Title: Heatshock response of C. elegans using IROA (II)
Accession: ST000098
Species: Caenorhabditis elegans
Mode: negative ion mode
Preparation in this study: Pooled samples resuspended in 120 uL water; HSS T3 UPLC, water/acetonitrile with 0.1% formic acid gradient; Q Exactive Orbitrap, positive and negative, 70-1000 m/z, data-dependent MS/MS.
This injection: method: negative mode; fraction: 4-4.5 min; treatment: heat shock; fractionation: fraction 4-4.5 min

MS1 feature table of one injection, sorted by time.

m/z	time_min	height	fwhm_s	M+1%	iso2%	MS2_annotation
116.0432	3.96	1.2e6	5	-	-
263.1126	3.98	1.6e6	6	-	-
390.0986	3.98	1.1e6	9	-	-
264.1159	3.98	7.6e5	4	-	-
274.1489	3.98	7.4e5	6	-	-
265.1186	3.98	7.1e5	4	-	-
147.0658	4.00	1.0e7	4	15	-
175.0605	4.00	8.7e6	6	8	-
161.0814	4.00	2.9e6	7	-	-	C7H13O4-
153.0859	4.00	1.6e6	3	-	-
145.0502	4.00	1.2e6	5	-	-
173.0812	4.00	1.2e6	5	-	-
127.0397	4.00	1.1e6	5	-	-
152.0825	4.00	1.1e6	3	-	-
389.0953	4.00	6.8e5	9	-	-
144.0662	4.01	3.0e7	5	-	-
477.1708	4.01	1.5e7	3	-	-
394.0530	4.01	9.7e6	5	-	-
478.1742	4.01	9.6e6	3	46	-
150.0862	4.01	9.0e6	3	-	-
145.0695	4.01	9.0e6	3	-	-
406.0932	4.01	7.5e6	5	-	-
407.0966	4.01	7.1e6	5	-	-
149.0829	4.01	6.8e6	3	-	-
395.0563	4.01	6.7e6	5	30	8
365.1340	4.01	5.0e6	3	-	-
303.0821	4.01	4.9e6	5	-	-
366.1374	4.01	4.5e6	5	-	-
405.0899	4.01	4.2e6	5	-	-
313.1159	4.01	4.1e6	5	-	-
147.0762	4.01	3.9e6	3	-	-
148.0796	4.01	3.6e6	3	-	-
494.2279	4.01	3.2e6	3	-	-
381.1879	4.01	3.0e6	5	-	-
312.1125	4.01	2.8e6	6	-	-
404.0865	4.01	2.5e6	5	-	-
304.0857	4.01	2.4e6	6	33	-
380.1845	4.01	2.2e6	5	-	-
382.1911	4.01	2.0e6	3	-	-
207.1438	4.01	1.4e6	4	-	-
125.0353	4.01	1.1e6	3	-	-
217.1103	4.01	1.1e6	3	-	-
311.1091	4.01	1.1e6	5	-	-
403.0831	4.01	1.1e6	7	-	-
219.0866	4.01	1.0e6	10	-	-
190.0504	4.01	9.2e5	3	-	-
216.1068	4.01	8.7e5	3	-	-
177.0763	4.01	8.4e5	15	-	-
293.1011	4.01	8.4e5	3	-	-
217.1183	4.01	8.2e5	7	-	-
283.0674	4.01	7.6e5	5	-	-
143.0345	4.01	6.9e5	5	-	-
164.0712	4.03	1.3e8	4	-	-
173.1012	4.03	1.2e8	4	-	-
172.0980	4.03	6.1e7	4	-	-
165.0744	4.03	5.8e7	4	-	-
341.0833	4.03	3.9e7	3	-	-
342.0868	4.03	2.0e7	3	-	-
341.0633	4.03	1.5e7	3	-	-
171.0947	4.03	1.5e7	4	-	-
166.0778	4.03	1.3e7	4	-	-
352.1000	4.03	1.2e7	3	-	-
351.0967	4.03	1.1e7	3	-	-
352.1200	4.03	8.0e6	3	-	-
351.1167	4.03	7.3e6	3	-	-
117.0555	4.03	6.3e6	6	9	-
350.0933	4.03	6.2e6	3	-	-
326.1228	4.03	4.3e6	3	-	-
315.0931	4.03	4.2e6	3	-	-
350.1135	4.03	3.7e6	6	-	-
187.0606	4.03	3.6e6	6	-	-	C8H11O5-
349.0900	4.03	3.4e6	3	-	-
343.0792	4.03	3.0e6	3	-	-
167.0812	4.03	2.9e6	4	-	-
327.1265	4.03	2.9e6	4	28	13
232.0583	4.03	2.8e6	6	-	-
170.0913	4.03	2.8e6	4	-	-
193.0273	4.03	2.8e6	3	-	-
241.0885	4.03	2.5e6	6	-	-
340.1704	4.03	2.2e6	3	-	-
349.1102	4.03	2.1e6	4	-	-
190.0174	4.03	2.0e6	3	-	-
378.0583	4.03	1.9e6	9	-	-
122.0722	4.03	1.9e6	3	-	-
344.0825	4.03	1.7e6	3	-	-
348.0866	4.03	1.5e6	3	-	-
294.0286	4.03	1.4e6	6	-	-
201.1238	4.03	1.4e6	4	-	-
233.0614	4.03	1.4e6	6	-	-
339.1670	4.03	1.4e6	3	-	-
240.0852	4.03	1.3e6	6	-	-
168.0846	4.03	1.3e6	6	-	-
156.0749	4.03	1.2e6	4	-	-
169.0880	4.03	1.2e6	4	-	-
174.0512	4.03	1.2e6	3	-	-
379.0616	4.03	1.2e6	9	29	-
236.0920	4.03	1.2e6	3	-	-
279.1089	4.03	1.2e6	4	-	-
391.1019	4.03	1.1e6	9	-	-
126.9047	4.03	1.1e6	9	-	-
148.0481	4.03	9.7e5	4	-	-
115.9205	4.03	9.2e5	4	-	-
338.1636	4.03	8.9e5	3	-	-
96.9701	4.03	8.3e5	9	-	-
281.0691	4.03	7.9e5	4	-	-
191.0198	4.03	7.3e5	6	-	-
155.0715	4.03	6.9e5	4	-	-
274.0923	4.05	1.7e7	4	-	-
229.1185	4.05	1.4e7	3	-	-
342.0666	4.05	7.3e6	3	28	-
230.1219	4.05	7.0e6	3	-	-
282.1190	4.05	3.5e6	4	-	-
281.1157	4.05	2.3e6	4	-	-
232.0818	4.05	2.1e6	3	-	-
189.0763	4.05	2.0e6	7	-	-
251.0586	4.05	2.0e6	4	-	-
303.0588	4.05	1.3e6	6	-	-
191.0920	4.05	1.3e6	6	14	-
387.1511	4.05	1.1e6	7	-	-
354.1158	4.05	7.6e5	4	-	-
388.1545	4.05	7.1e5	6	-	-
147.0659	4.07	3.9e6	4	-	-
205.0712	4.07	9.1e5	8	-	-
161.0814	4.09	7.4e6	3	18	-
668.1883	4.09	4.8e6	4	63	-
667.1851	4.09	4.0e6	4	-	-
689.2586	4.09	3.0e6	4	-	-	C31H39ClFN8O7-
688.2552	4.09	2.9e6	4	-	-
687.2519	4.09	2.3e6	4	-	-
690.2619	4.09	2.3e6	4	-	-
194.0452	4.09	1.6e6	3	-	-
203.0754	4.09	1.4e6	7	-	-
249.0970	4.09	1.3e6	4	-	-
189.0399	4.09	9.1e5	4	-	-
259.1300	4.09	8.0e5	6	-	-
202.0718	4.09	7.6e5	7	-	-
159.0658	4.11	7.0e6	13	15	-
259.0954	4.11	2.8e6	3	-	-
249.0620	4.11	2.7e6	4	-	-
258.0920	4.11	1.9e6	3	-	-
250.0655	4.11	1.2e6	3	-	-
180.0330	4.13	9.4e6	3	-	-
382.0992	4.13	6.1e6	4	-	-
352.0428	4.13	5.4e6	4	-	-
383.1031	4.13	4.9e6	4	42	-
395.1428	4.13	3.4e6	4	-	-
396.1463	4.13	3.2e6	4	-	-
353.0462	4.13	3.0e6	4	-	-
363.0797	4.13	2.9e6	4	-	-
161.0451	4.13	2.8e6	4	-	-
362.0764	4.13	2.8e6	4	-	-
394.1394	4.13	2.3e6	3	-	-
361.0730	4.13	1.9e6	4	-	-
393.1363	4.13	1.4e6	3	-	-
360.0697	4.13	1.0e6	4	-	-
129.0190	4.13	9.4e5	4	-	-
194.0676	4.13	7.1e5	4	-	-
379.0424	4.14	1.4e7	4	-	-
391.0826	4.14	1.0e7	4	-	-
380.0458	4.14	9.5e6	4	34	-
392.0859	4.14	9.5e6	4	-	-
390.0792	4.14	6.1e6	4	-	-
389.0759	4.14	3.1e6	4	-	-
302.1435	4.14	2.4e6	4	-	-
293.1133	4.14	2.3e6	6	-	-
298.1300	4.14	1.5e6	4	-	-
388.0726	4.14	1.4e6	4	-	-
199.0065	4.14	1.3e6	3	-	-	C8H7O4S-
301.1401	4.14	1.2e6	4	-	-
306.1569	4.14	1.0e6	4	-	-
307.1603	4.14	9.5e5	3	-	-
297.1266	4.14	8.9e5	4	-	-
387.0692	4.14	8.0e5	4	-	-
177.0763	4.14	7.8e5	4	-	-
165.0316	4.16	3.6e6	4	-	-
166.0350	4.16	9.1e5	4	-	-
287.1240	4.16	8.5e5	4	-	-
169.0501	4.16	7.1e5	4	-	-
218.1027	4.18	1.6e8	4	-	-
227.1327	4.18	1.2e8	4	-	-
226.1294	4.18	8.3e7	4	-	-
219.1060	4.18	7.3e7	4	23	14
225.1261	4.18	3.5e7	4	-	-
446.2428	4.18	3.5e7	3	42	16
445.2394	4.18	2.3e7	3	-	-
224.1228	4.18	2.1e7	4	-	-
437.2127	4.18	1.9e7	3	-	-	C18H33N2O10-
438.2160	4.18	1.6e7	3	-	-
454.2696	4.18	1.4e7	3	-	-
223.1194	4.18	1.4e7	4	-	-
91.0039	4.18	1.1e7	9	-	-
453.2662	4.18	1.1e7	3	-	-
444.2361	4.18	1.0e7	3	-	-
455.2730	4.18	9.6e6	3	-	-
222.1160	4.18	9.5e6	3	-	-
439.2193	4.18	7.9e6	3	-	-
452.2629	4.18	7.6e6	3	-	-
443.2328	4.18	6.8e6	3	-	-
451.2595	4.18	5.9e6	3	-	-
440.2226	4.18	4.5e6	3	-	-
